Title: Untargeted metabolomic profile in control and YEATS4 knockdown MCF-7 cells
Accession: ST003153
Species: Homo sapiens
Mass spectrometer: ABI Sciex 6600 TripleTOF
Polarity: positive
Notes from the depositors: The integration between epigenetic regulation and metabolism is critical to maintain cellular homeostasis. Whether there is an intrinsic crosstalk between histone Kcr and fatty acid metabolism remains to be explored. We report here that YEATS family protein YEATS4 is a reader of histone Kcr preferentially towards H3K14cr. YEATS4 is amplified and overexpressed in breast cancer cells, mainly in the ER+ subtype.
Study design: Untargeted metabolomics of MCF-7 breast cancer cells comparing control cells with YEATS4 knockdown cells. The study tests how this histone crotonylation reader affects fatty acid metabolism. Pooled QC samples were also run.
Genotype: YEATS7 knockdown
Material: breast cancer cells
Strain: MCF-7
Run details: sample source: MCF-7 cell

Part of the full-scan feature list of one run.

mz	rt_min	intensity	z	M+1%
624.956	5.60	4.9e3	-	-
894.941	5.60	4.9e3	-	-
542.949	5.60	4.8e3	-	-
856.899	5.60	4.8e3	-	-
721.906	5.60	4.7e3	-	-
639.897	5.60	4.7e3	-	-
648.919	5.60	4.6e3	-	-
730.928	5.60	4.5e3	-	-
219.079	5.60	4.4e3	-	-
680.903	5.60	4.2e3	-	-
752.908	5.60	4.1e3	-	-
916.922	5.60	3.7e3	-	-
463.905	5.60	3.7e3	-	-
708.918	5.60	3.6e3	-	-
788.970	5.60	3.5e3	-	-
651.880	5.60	3.5e3	-	-
301.153	5.60	3.1e3	-	-
979.909	5.60	2.9e3	-	-
509.013	5.60	2.8e3	-	-
897.903	5.60	2.7e3	-	-
790.927	5.60	2.7e3	-	-
827.874	5.60	2.6e3	-	-
872.949	5.60	2.5e3	-	-
896.920	5.60	2.4e3	-	-
1036.974	5.60	2.3e3	-	-
1092.797	5.60	2.3e3	-	-
880.859	5.60	2.0e3	-	-
763.408	5.60	1.7e3	-	-
504.908	5.62	1.2e4	-	-
520.941	5.62	1.2e4	-	-
438.933	5.62	1.2e4	-	-
692.887	5.62	6.3e3	-	-
482.925	5.62	5.3e3	-	-
610.877	5.62	5.1e3	-	-
628.914	5.62	4.6e3	-	-
84.966	5.62	4.2e3	-	-
626.909	5.62	4.0e3	-	-
528.871	5.62	4.0e3	-	-
475.887	5.62	3.7e3	-	-
484.905	5.62	3.3e3	-	-
670.902	5.62	3.0e3	-	-
814.912	5.62	2.8e3	-	-
566.913	5.62	2.7e3	-	-
378.936	5.62	2.4e3	-	-
569.874	5.62	2.4e3	-	-
546.411	5.62	2.0e3	-	-
422.901	5.63	1.1e4	-	-
446.864	5.63	1.0e4	-	-
356.928	5.63	1.0e4	-	-
173.035	5.63	8.7e3	-	-
318.912	5.63	7.9e3	-	-
340.895	5.63	7.9e3	-	-
400.920	5.63	6.7e3	-	-
262.991	5.63	5.4e3	-	-
954.726	5.63	5.0e3	-	-
544.903	5.63	4.6e3	-	-
380.890	5.63	4.2e3	-	-
424.882	5.63	3.4e3	-	-
373.992	5.63	3.1e3	-	-
570.867	5.63	2.7e3	-	-
252.937	5.63	2.7e3	-	-
302.986	5.63	1.9e3	-	-
508.868	5.63	1.6e3	-	-
168.952	5.64	9.4e3	-	-
389.989	5.64	8.0e3	-	-
471.995	5.64	6.3e3	-	-
495.958	5.64	5.5e3	-	-
402.900	5.64	5.1e3	-	-
577.965	5.64	4.3e3	-	-
554.000	5.64	3.7e3	-	-
291.987	5.64	3.1e3	-	-
511.988	5.64	3.0e3	-	-
343.060	5.64	3.0e3	-	-
659.973	5.64	2.8e3	-	-
296.929	5.64	2.6e3	-	-
202.013	5.64	2.3e3	-	-
601.927	5.64	2.2e3	-	-
593.996	5.64	2.1e3	-	-
331.945	5.65	1.2e4	-	-
347.976	5.65	1.0e4	-	-
225.975	5.65	6.0e3	-	-
413.952	5.65	5.9e3	-	-
123.078	5.65	5.5e3	-	-
197.096	5.65	4.5e3	-	-
437.913	5.65	4.0e3	-	-
453.946	5.65	4.0e3	-	-
141.989	5.65	3.7e3	-	-
371.938	5.65	3.6e3	-	-
257.018	5.65	3.5e3	-	-
405.001	5.65	3.4e3	-	-
415.930	5.65	3.4e3	-	-
103.042	5.65	2.8e3	-	-
499.918	5.65	2.6e3	-	-
487.008	5.65	2.5e3	-	-
160.001	5.65	2.5e3	-	-
139.102	5.65	2.4e3	-	-
688.278	5.65	2.3e3	-	-
367.021	5.65	2.1e3	-	-
146.048	5.65	2.0e3	-	-
283.036	5.65	1.7e3	-	-
391.968	5.65	1.6e3	-	-
468.955	5.65	1.5e3	-	-
490.964	5.65	1.4e3	-	-
527.002	5.65	1.4e3	-	-
650.761	5.67	7.0e3	2	60
678.323	5.67	5.6e3	1	31
692.753	5.67	4.7e3	2	54
322.993	5.67	3.8e3	-	-
362.989	5.67	3.2e3	-	-
117.069	5.67	3.1e3	-	-
710.293	5.67	2.7e3	2	75
428.963	5.67	2.6e3	-	-
681.764	5.67	2.2e3	-	-
444.997	5.67	1.7e3	-	-
449.026	5.67	1.3e3	-	-
656.341	5.68	7.0e3	1	37
76.041	5.68	4.4e3	-	-
406.148	5.68	2.5e3	-	-
339.140	5.69	4.7e3	1	12
244.102	5.69	4.7e3	-	-
488.199	5.69	3.1e3	2	50
436.245	5.69	2.5e3	1	28
499.192	5.69	1.5e3	-	-
138.070	5.71	4.8e3	-	-
931.428	5.71	3.0e3	1	57
279.170	5.71	2.3e3	-	-
180.984	5.71	1.7e3	-	-
725.860	5.71	1.7e3	2	52
317.681	5.71	1.4e3	-	-
90.057	5.72	5.8e3	-	-
367.158	5.72	5.6e3	-	-
299.128	5.72	2.9e3	1	22
83.063	5.73	1.2e4	-	-
188.041	5.73	8.1e3	-	-
166.058	5.73	6.9e3	1	8
130.073	5.73	1.9e3	-	-
210.024	5.73	1.6e3	-	-
721.304	5.73	1.5e3	-	-
371.207	5.74	4.8e3	1	21
283.112	5.74	3.0e3	-	-
180.082	5.74	2.2e3	-	-
345.236	5.74	1.9e3	-	-
601.360	5.74	1.8e3	1	39
385.271	5.74	1.7e3	-	-
179.098	5.74	1.3e3	-	-
175.125	5.76	9.5e3	1	9
288.177	5.76	4.6e3	-	-
116.074	5.76	3.4e3	-	-
854.053	5.76	3.1e3	1	52
854.718	5.76	2.9e3	-	-
861.379	5.76	2.2e3	3	146
847.057	5.76	2.1e3	-	-
206.062	5.76	1.7e3	-	-
847.395	5.76	1.6e3	-	-
540.259	5.76	1.6e3	-	-
152.075	5.76	1.4e3	-	-
735.409	5.76	1.3e3	1	45
497.179	5.77	1.0e4	2	38
365.118	5.77	9.1e3	-	-
733.327	5.77	8.9e3	2	67
971.369	5.77	8.4e3	1	45
110.075	5.77	7.6e3	-	-
486.186	5.77	7.4e3	-	-
263.085	5.77	6.9e3	1	10
744.316	5.77	6.8e3	2	84
136.066	5.77	6.2e3	-	-
344.104	5.77	5.6e3	-	-
440.193	5.77	3.8e3	-	-
567.702	5.77	3.4e3	-	-
289.060	5.77	3.4e3	1	12
174.093	5.77	2.9e3	-	-
70.067	5.77	2.5e3	-	-
250.996	5.77	2.5e3	-	-
157.066	5.77	2.3e3	-	-
399.160	5.77	2.0e3	-	-
418.208	5.77	2.0e3	-	-
359.139	5.77	1.9e3	-	-
150.043	5.77	1.9e3	-	-
249.063	5.77	1.8e3	-	-
349.130	5.77	1.8e3	-	-
278.086	5.77	1.8e3	-	-
927.403	5.77	1.3e3	-	-
310.188	5.77	1.3e3	-	-
217.137	5.78	1.4e4	-	-
800.314	5.78	4.4e3	-	-
275.145	5.78	2.8e3	-	-
951.387	5.78	2.6e3	1	28
256.105	5.78	2.6e3	-	-
630.385	5.78	2.4e3	2	59
284.146	5.78	2.1e3	-	-
258.119	5.78	1.7e3	-	-
248.104	5.80	3.9e3	-	-
381.091	5.80	2.2e3	-	-
611.194	5.81	6.8e3	2	43
457.209	5.81	2.7e3	-	-
435.224	5.81	2.2e3	-	-
443.137	5.81	1.9e3	2	44
619.183	5.81	1.9e3	2	50
102.058	5.82	1.1e4	1	7
1031.342	5.82	1.1e4	1	40
477.181	5.82	6.9e3	1	20
337.121	5.82	6.9e3	-	-
692.216	5.82	5.4e3	1	24
779.250	5.82	4.4e3	2	64
129.662	5.82	3.8e3	-	-
1199.402	5.82	2.9e3	-	-
315.127	5.82	2.9e3	-	-
695.725	5.82	2.8e3	-	-
776.746	5.82	2.2e3	-	-
944.302	5.82	2.0e3	2	60
863.783	5.82	1.9e3	-	-
947.307	5.82	1.8e3	2	78
146.638	5.82	1.7e3	-	-
112.042	5.82	1.7e3	-	-
226.088	5.82	1.3e3	-	-
353.087	5.83	6.9e3	-	-
1025.325	5.83	6.8e3	1	39
185.038	5.83	6.3e3	1	9
608.184	5.83	4.9e3	2	47
499.163	5.83	4.9e3	-	-
406.148	5.83	4.3e3	1	21
252.105	5.83	3.8e3	1	16
505.175	5.83	2.4e3	-	-
860.775	5.83	2.3e3	-	-
1193.383	5.83	2.1e3	1	49
1041.299	5.83	1.6e3	1	52
773.237	5.83	1.6e3	-	-
402.164	5.83	1.5e3	-	-
605.174	5.83	1.4e3	2	63
245.053	5.83	1.3e3	-	-
1028.330	5.83	1.3e3	1	44
689.205	5.85	1.3e4	1	27
521.146	5.85	1.0e4	1	21
857.267	5.85	7.6e3	1	29
696.225	5.85	7.3e3	-	-
543.137	5.85	7.0e3	1	24
524.156	5.85	6.1e3	2	36
711.196	5.85	5.3e3	1	33
203.121	5.85	4.6e3	-	-
673.226	5.85	4.4e3	1	37
879.255	5.85	3.9e3	1	42
440.126	5.85	2.9e3	2	29
230.121	5.85	2.9e3	-	-
1047.315	5.85	2.6e3	1	51
505.169	5.85	2.2e3	1	37
703.209	5.85	2.1e3	2	52
700.202	5.85	1.9e3	-	-
705.177	5.85	1.9e3	1	36
532.142	5.85	1.6e3	2	36
841.285	5.85	1.6e3	1	62
873.240	5.85	1.6e3	1	52
787.238	5.85	1.6e3	2	53
616.171	5.85	1.4e3	2	58
260.206	5.85	1.3e3	-	-
207.021	5.86	5.5e3	-	-
375.080	5.86	5.1e3	-	-
86.063	5.86	4.4e3	-	-
69.035	5.86	2.7e3	-	-
463.233	5.86	1.9e3	-	-
167.027	5.86	1.5e3	-	-
280.104	5.87	4.9e3	-	-
215.147	5.87	3.0e3	-	-
73.060	5.87	2.7e3	-	-
331.220	5.87	2.4e3	-	-
345.091	5.87	2.3e3	-	-
1017.323	5.87	1.8e3	1	54
743.386	5.87	1.6e3	-	-
290.078	5.87	1.6e3	-	-
675.187	5.87	1.5e3	-	-
258.120	5.88	1.0e4	1	13
513.147	5.88	5.5e3	1	22
563.270	5.88	5.3e3	2	51
681.206	5.88	3.8e3	1	37
177.030	5.88	3.0e3	-	-
490.233	5.88	2.7e3	-	-
571.252	5.88	2.5e3	2	48
155.047	5.88	2.3e3	-	-
60.046	5.88	2.0e3	-	-
658.296	5.88	1.8e3	2	61
957.480	5.88	1.7e3	-	-
535.148	5.88	1.6e3	-	-
312.060	5.88	1.6e3	-	-
644.291	5.88	1.5e3	-	-
448.161	5.88	1.4e3	-	-
604.188	5.88	1.3e3	-	-
373.229	5.89	1.3e4	2	35
789.419	5.89	1.1e4	1	39
479.241	5.89	7.8e3	2	49
133.065	5.89	5.7e3	1	11
88.041	5.89	3.6e3	-	-
262.138	5.89	3.5e3	1	15
849.264	5.89	3.4e3	1	41
783.410	5.89	3.1e3	-	-
560.263	5.89	2.6e3	2	66
395.214	5.89	2.1e3	-	-
476.234	5.89	2.0e3	-	-
679.384	5.89	1.9e3	2	61
392.207	5.89	1.8e3	-	-
690.374	5.89	1.6e3	2	62
354.090	5.89	1.5e3	-	-
599.371	5.89	1.5e3	-	-
582.249	5.89	1.5e3	-	-
574.763	5.89	1.5e3	-	-
318.076	5.89	1.4e3	-	-
310.125	5.90	4.2e3	1	22
332.108	5.90	4.1e3	1	16
274.102	5.90	3.2e3	1	17
357.191	5.90	3.1e3	-	-
292.114	5.90	3.0e3	-	-
213.105	5.90	2.4e3	-	-
504.250	5.90	2.2e3	-	-
906.519	5.90	1.9e3	1	66
529.122	5.90	1.5e3	-	-
522.153	5.90	1.4e3	-	-
247.137	5.91	3.8e3	-	-
410.180	5.91	2.6e3	-	-
341.195	5.91	2.4e3	-	-
350.115	5.91	2.2e3	-	-
227.108	5.92	3.3e3	-	-
145.681	5.92	3.2e3	-	-
288.240	5.92	2.8e3	1	29
187.113	5.92	2.1e3	-	-
287.144	5.94	2.2e3	-	-
60.082	5.94	2.1e3	-	-
126.106	5.94	1.7e3	-	-
171.101	5.95	6.3e3	1	12
192.081	5.95	4.3e3	-	-
109.079	5.95	3.1e3	-	-
140.006	5.95	3.1e3	-	-
446.290	5.95	2.2e3	-	-
371.330	5.95	2.1e3	-	-
333.098	5.95	1.8e3	-	-
388.272	5.95	1.5e3	-	-
536.185	5.95	1.4e3	-	-
749.425	5.95	1.3e3	-	-
389.229	5.96	5.7e3	1	24
212.108	5.96	5.4e3	-	-
190.125	5.96	3.4e3	-	-
246.190	5.96	2.3e3	-	-
327.178	5.96	2.1e3	-	-
1156.504	5.96	2.0e3	-	-
228.082	5.96	1.6e3	-	-
547.320	5.97	1.1e4	1	33
257.099	5.97	8.2e3	-	-
255.107	5.98	3.8e3	-	-
289.060	5.98	2.9e3	-	-
250.996	5.98	2.3e3	-	-
98.074	5.98	2.0e3	-	-
277.106	5.98	1.6e3	-	-
176.133	5.98	1.6e3	-	-
571.368	5.98	1.3e3	-	-
295.106	5.98	1.3e3	-	-
123.059	5.99	6.6e3	-	-
82.054	5.99	3.5e3	-	-
128.074	5.99	1.5e3	-	-
83.063	6.01	1.3e4	-	-
93.047	6.01	7.8e3	1	7
81.047	6.01	4.3e3	-	-
536.163	6.01	2.9e3	-	-
200.047	6.01	2.3e3	-	-
422.121	6.01	1.9e3	-	-
194.039	6.01	1.7e3	-	-
368.106	6.01	1.7e3	-	-
704.222	6.01	1.5e3	-	-
483.130	6.02	8.5e3	1	21
98.978	6.02	8.0e3	-	-
95.063	6.02	5.6e3	-	-
230.088	6.02	2.2e3	-	-
252.154	6.02	2.1e3	-	-
138.106	6.02	1.7e3	-	-
245.122	6.02	1.7e3	-	-
819.975	6.02	1.5e3	3	135
112.090	6.02	1.4e3	-	-
108.058	6.02	1.4e3	-	-
816.473	6.03	6.6e3	-	-
380.162	6.03	6.3e3	1	23
816.308	6.03	4.9e3	3	120
816.808	6.03	4.2e3	-	-
979.570	6.03	3.2e3	-	-
367.079	6.03	3.0e3	-	-
979.966	6.03	2.5e3	-	-
979.769	6.03	2.4e3	-	-
820.142	6.03	2.4e3	-	-
984.166	6.03	1.8e3	-	-
699.977	6.03	1.8e3	-	-
820.476	6.03	1.7e3	-	-
816.139	6.03	1.6e3	-	-
983.963	6.03	1.6e3	-	-
700.262	6.03	1.4e3	-	-
980.171	6.03	1.3e3	-	-
101.062	6.04	1.2e4	-	-
464.136	6.04	6.7e3	1	18
457.164	6.04	4.5e3	-	-
100.078	6.04	3.0e3	-	-
756.348	6.04	1.9e3	-	-
721.253	6.05	4.8e3	1	49
867.310	6.05	2.4e3	-	-
610.206	6.05	2.0e3	-	-
338.059	6.05	1.6e3	-	-
980.375	6.05	1.5e3	-	-
